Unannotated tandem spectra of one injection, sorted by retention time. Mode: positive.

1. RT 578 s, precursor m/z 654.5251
mass/charge	95.0822	121.0993	123.1171	135.1161	147.1166	161.1303	177.1283	209.1138	225.1487	277.2130	293.2429	345.2047	347.2179	349.2319
Abund	76	37	45	48	35	36	41	34	32	100	69	33	31	44

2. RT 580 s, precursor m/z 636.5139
mass/charge	81.0732	93.0693	95.0843	109.1012	119.0834	125.0949	165.1254	173.1274	201.1608	277.2168	413.3381	417.3402	469.3256	569.4498
Abund	33	37	53	51	51	72	53	45	36	100	34	36	78	33

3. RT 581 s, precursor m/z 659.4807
mass/charge	209.1108	235.1269	261.1422	265.1358	331.2227	333.2375	334.2406	349.2311	351.2455	515.3712	641.4818	656.5598	657.4686	659.4810
Abund	3	2	7	3	2	5	2	6	5	2	3	3	20	100

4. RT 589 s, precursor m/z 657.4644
mass/charge	106.0494	145.0594	237.2187	261.1430	266.2456	267.2476	294.2394	308.2537	312.2512	330.2605	349.2335	381.2729	399.2817	657.4674
Abund	11	33	100	67	46	11	79	12	30	13	13	46	28	81

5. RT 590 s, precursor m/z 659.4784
mass/charge	145.0601	209.1121	235.1267	237.2195	261.1427	265.1399	266.2465	294.2384	312.2511	347.2180	349.2328	576.4586	657.4667	659.4796
Abund	20	39	29	35	95	13	24	35	23	14	12	14	100	73

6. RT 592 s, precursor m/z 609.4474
mass/charge	95.0870	117.0895	171.1155	252.2652	264.2659	265.2675	282.2769	283.2730	317.2059	318.2087	329.2023	505.3313	593.4968	609.4434
Abund	3	4	3	13	100	17	22	3	68	12	4	3	3	8

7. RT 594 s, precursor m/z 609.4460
mass/charge	143.0853	155.1203	189.1553	207.1717	231.1779	264.2664	282.2749	317.2062	318.2094	329.2054	330.2047	331.2208	505.3270	609.4426
Abund	8	6	6	5	5	21	7	100	14	17	7	12	6	37

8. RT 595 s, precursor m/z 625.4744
mass/charge	330.2142	332.2297	353.9564	393.9667	447.2905	475.9906	477.9854	540.0013	541.0012	558.0168	622.0255	623.0288	623.4571	625.4768
Abund	7	3	3	4	3	4	6	16	7	5	100	49	15	12

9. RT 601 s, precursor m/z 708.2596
mass/charge	333.0728	387.1910	433.1160	651.2029	653.2225	667.1686	667.2329	668.2369	669.2261	670.2419	671.2098	685.2432	687.2610	708.2583
Abund	5	5	7	10	5	6	100	32	52	14	8	23	7	5

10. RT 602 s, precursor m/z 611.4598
mass/charge	284.2953	317.2033	319.2177	321.2356	322.2413	331.2252	332.2208	334.2322	385.3523	471.3384	594.5279	609.3674	609.4692	611.4609
Abund	2	4	5	2	2	8	2	1	2	4	3	6	2	100

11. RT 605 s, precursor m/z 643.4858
mass/charge	233.1719	371.2327	389.2438	409.2580	447.2922	505.3363	564.3817	578.5061	584.4940	621.4178	622.4160	624.4375	641.4691	643.4859
Abund	3	4	3	3	7	6	3	12	4	8	3	4	9	100

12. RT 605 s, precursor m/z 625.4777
mass/charge	219.1349	233.1468	261.1424	332.2313	415.9655	475.9875	477.9829	478.9893	540.0015	541.0126	622.0246	623.0298	623.4593	625.4756
Abund	4	6	5	4	3	4	10	4	15	4	100	55	9	48

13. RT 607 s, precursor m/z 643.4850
mass/charge	117.0903	349.2312	389.2487	409.2606	447.2856	467.3006	505.3327	525.3429	563.3738	584.4916	585.4972	621.4133	641.4639	643.4849
Abund	4	3	8	5	11	4	4	5	5	6	3	8	9	100

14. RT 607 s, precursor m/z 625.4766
mass/charge	261.1424	331.9474	332.2254	393.9679	413.9764	475.9875	477.9871	540.0009	558.0104	559.0206	622.0241	623.0264	623.4600	625.4734
Abund	5	4	6	3	3	3	7	21	7	4	100	52	14	43

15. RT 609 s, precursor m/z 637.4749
mass/charge	173.1143	175.1380	245.2215	306.2757	307.2744	313.2631	389.2447	389.3434	447.2886	448.2920	576.4992	577.4849	635.4596	637.4778
Abund	11	10	9	40	13	9	16	9	17	9	9	12	15	100

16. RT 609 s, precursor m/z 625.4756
mass/charge	165.0892	261.1421	275.1599	351.9581	413.9695	455.9860	477.9840	539.9993	541.0030	558.0131	622.0244	623.0262	623.4544	625.4742
Abund	3	4	3	3	3	3	9	16	7	5	100	46	11	40

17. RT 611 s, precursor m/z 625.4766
mass/charge	261.1429	393.9692	413.9735	415.9721	457.9865	475.9864	477.9863	540.0066	541.0056	558.0105	622.0254	623.0280	623.4600	625.4769
Abund	5	6	4	5	4	7	5	13	7	5	100	43	15	58

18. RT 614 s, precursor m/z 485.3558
mass/charge	119.0061	133.0237	139.0665	185.9654	197.1249	210.0468	254.1000	296.1096	334.8097	396.1973	411.3120	419.1249	483.0868	485.3528
Abund	45	38	7	8	8	6	8	7	6	8	5	6	6	100

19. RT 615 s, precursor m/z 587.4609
mass/charge	140.1409	264.2631	275.2009	282.2751	331.2181	334.1543	361.2659	474.4343	558.0118	568.4840	570.4781	572.4832	585.4363	587.4607
Abund	5	12	8	7	16	5	6	8	8	14	5	5	12	100

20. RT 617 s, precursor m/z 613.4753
mass/charge	96.0900	149.1265	190.1589	244.2118	281.2462	306.2756	307.2815	329.2043	331.2216	332.2232	333.2364	370.2270	611.4600	613.4750
Abund	1	1	1	1	1	7	2	1	7	2	2	1	12	100

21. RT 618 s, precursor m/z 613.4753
mass/charge	123.1178	306.2755	307.2788	317.2088	318.2114	321.2342	331.2219	332.2235	333.2342	370.2287	371.2309	579.4252	611.4619	613.4755
Abund	1	12	4	2	1	1	15	2	2	5	2	1	14	100

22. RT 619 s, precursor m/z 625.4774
mass/charge	147.1178	306.2790	351.9614	393.9663	475.9960	477.9873	478.9906	540.0004	541.0057	558.0117	622.0226	623.0286	623.4595	625.4758
Abund	3	3	3	4	4	7	3	13	6	5	100	74	7	56

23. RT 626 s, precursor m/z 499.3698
mass/charge	133.0223	134.0255	135.0320	203.9946	259.1253	265.1472	303.1812	311.0761	411.3178	412.3336	429.3215	496.8082	499.3704
Abund	100	5	4	2	3	2	2	2	12	3	3	2	83

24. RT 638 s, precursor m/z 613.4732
mass/charge	137.1268	163.1491	198.9882	262.2495	265.2494	282.2773	306.2708	330.9807	331.2197	332.2421	355.0653	552.3470	562.4907	613.4771
Abund	7	12	7	6	19	7	9	7	67	12	8	7	8	100

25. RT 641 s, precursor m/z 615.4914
mass/charge	172.0365	249.2569	255.2129	269.0694	280.2370	307.1895	308.2939	309.2913	329.0834	331.2220	333.2359	582.4471	613.4774	615.4913
Abund	3	3	3	4	4	3	9	6	3	7	17	5	11	100

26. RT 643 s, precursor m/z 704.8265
mass/charge	157.1212	313.1933	371.2350	380.2475	389.2443	409.2650	447.2889	467.3034	495.2739	496.3256	505.3353	563.3776	621.4299	679.4538
Abund	25	27	26	34	45	49	100	30	29	30	29	57	28	33

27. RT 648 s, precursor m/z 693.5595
mass/charge	129.0626	291.2277	317.2032	345.1606	353.2642	354.2627	363.2808	401.1790	434.2738	649.4225	693.5583
Abund	1	1	1	1	4	1	1	1	1	1	100

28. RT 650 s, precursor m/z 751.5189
mass/charge	69.9235	188.1005	363.2762	387.2647	408.2235	558.1868	621.4741	623.5274	693.4837	693.5588	694.5621	695.5691
Abund	3	2	3	2	3	2	3	2	2	100	40	12

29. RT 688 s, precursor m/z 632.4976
mass/charge	137.1319	151.0752	199.0204	202.1203	203.1232	217.1461	306.1440	366.2047	415.3546	603.4608	616.4704	617.4702	618.4783	632.4996
Abund	3	5	3	13	3	3	5	4	3	3	9	6	3	100

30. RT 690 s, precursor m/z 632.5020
mass/charge	151.0779	202.1219	205.1219	217.1421	324.1589	338.1707	349.1843	350.1735	353.1988	366.2076	367.2071	616.4730	617.4729	632.5000
Abund	6	10	4	4	3	5	5	4	3	4	3	13	11	100

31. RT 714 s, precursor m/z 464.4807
mass/charge	147.0116	226.0833	226.2527	235.0049	268.1346	309.1685	318.0595	406.1900	446.4805	464.4800
Abund	4	4	11	4	5	3	5	4	4	100

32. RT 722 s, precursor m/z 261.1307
mass/charge	95.0606	136.0726	137.0589	147.0819	161.0441	177.1145	178.1298	179.1037	180.1179	189.0875	203.1328	203.1578	204.1479	261.1308
Abund	8	7	11	8	6	7	10	9	6	9	10	6	7	100

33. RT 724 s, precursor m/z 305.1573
mass/charge	80.0514	100.0360	108.0175	108.0844	113.0585	138.0909	164.9164	178.0912	207.0703	214.1362	218.0319	229.8981	232.1218	305.1528
Abund	17	8	5	7	7	6	6	6	5	6	6	5	7	100

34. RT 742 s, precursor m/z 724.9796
mass/charge	129.1059	539.2809	582.0165	602.0209	603.0338	681.9536	683.9484	685.9511	701.9641	702.9585	703.9566	704.9626	711.9524	713.9680
Abund	6	4	6	9	5	10	14	12	100	12	43	6	20	7

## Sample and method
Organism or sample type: Mus musculus
Instrument: impact
Study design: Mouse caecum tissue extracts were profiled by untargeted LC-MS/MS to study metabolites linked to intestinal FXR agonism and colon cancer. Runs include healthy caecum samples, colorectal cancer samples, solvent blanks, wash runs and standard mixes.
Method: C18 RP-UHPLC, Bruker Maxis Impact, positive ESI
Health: healthy
Material: caecum tissue
Extract: methanol-water (1:1)
Dataset: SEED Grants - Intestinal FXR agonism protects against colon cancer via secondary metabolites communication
